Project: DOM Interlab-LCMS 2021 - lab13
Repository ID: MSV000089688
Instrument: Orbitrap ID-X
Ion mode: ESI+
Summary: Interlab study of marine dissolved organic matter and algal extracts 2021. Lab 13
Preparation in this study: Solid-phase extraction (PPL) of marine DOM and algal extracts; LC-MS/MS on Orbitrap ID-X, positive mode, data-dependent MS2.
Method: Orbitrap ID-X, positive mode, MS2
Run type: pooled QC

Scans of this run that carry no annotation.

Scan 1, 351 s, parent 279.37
>60%: m/z 279.37
25-60%: m/z 219.27
5-25%: m/z 201.25; 216.13
<5%: m/z 149.17; 172.09

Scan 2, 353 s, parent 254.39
>60%: m/z 85.04; 198.28; 254.39
25-60%: m/z 144.14
5-25%: m/z 60.40; 66.96; 93.35; 94.06; 103.07; 111.82; 126.11; 173.54; 173.55; 221.00

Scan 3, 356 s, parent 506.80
>60%: m/z 147.19
25-60%: m/z 95.11; 191.26; 453.70
5-25%: m/z 77.08; 118.15; 121.15; 145.21; 165.22; 173.54; 189.28; 235.33; 411.61; 454.70

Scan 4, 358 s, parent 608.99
>60%: m/z 89.15; 133.22
25-60%: m/z 173.54; 177.29; 591.95; 608.99
5-25%: m/z 87.13; 221.36; 592.95
<5%: m/z 134.22

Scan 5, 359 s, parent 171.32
>60%: m/z 72.12; 89.16; 171.32
5-25%: m/z 55.11; 56.46; 57.13; 83.17; 97.10; 108.06; 111.19; 130.14; 131.10; 135.98; 149.12

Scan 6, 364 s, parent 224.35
>60%: m/z 224.35
25-60%: m/z 93.16; 114.08; 165.22
5-25%: m/z 58.12; 60.14; 79.13; 91.14; 121.18; 132.11; 142.10; 155.14; 160.13; 183.17

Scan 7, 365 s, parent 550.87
>60%: m/z 147.19
25-60%: m/z 95.11; 191.26; 497.77
5-25%: m/z 77.08; 118.15; 121.15; 145.21; 165.22; 173.54; 173.55; 189.28; 235.33; 498.78

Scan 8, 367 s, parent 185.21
>60%: m/z 85.04
5-25%: m/z 81.15; 103.07; 117.09; 118.10; 121.08; 121.10; 126.11; 144.14; 149.24; 162.17; 173.54; 173.55
<5%: m/z 139.21

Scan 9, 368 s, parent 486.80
>60%: m/z 228.39; 341.58; 486.80
25-60%: m/z 114.20; 173.54; 468.77
5-25%: m/z 227.40; 229.39; 245.43; 308.82; 340.60; 342.59; 355.58; 358.62

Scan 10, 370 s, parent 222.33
>60%: m/z 222.33
25-60%: m/z 58.12; 91.14; 119.17; 135.18; 178.30
5-25%: m/z 107.16; 112.08; 118.16; 158.13; 163.20; 173.54; 222.37; 222.41

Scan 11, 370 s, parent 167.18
>60%: m/z 85.04
5-25%: m/z 57.02; 103.07; 121.10; 126.11; 144.14
<5%: m/z 107.19

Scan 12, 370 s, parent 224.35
>60%: m/z 93.16; 224.35
25-60%: m/z 114.08; 142.10; 165.22
5-25%: m/z 58.12; 60.14; 79.13; 91.14; 98.07; 119.17; 121.18; 132.11; 160.13
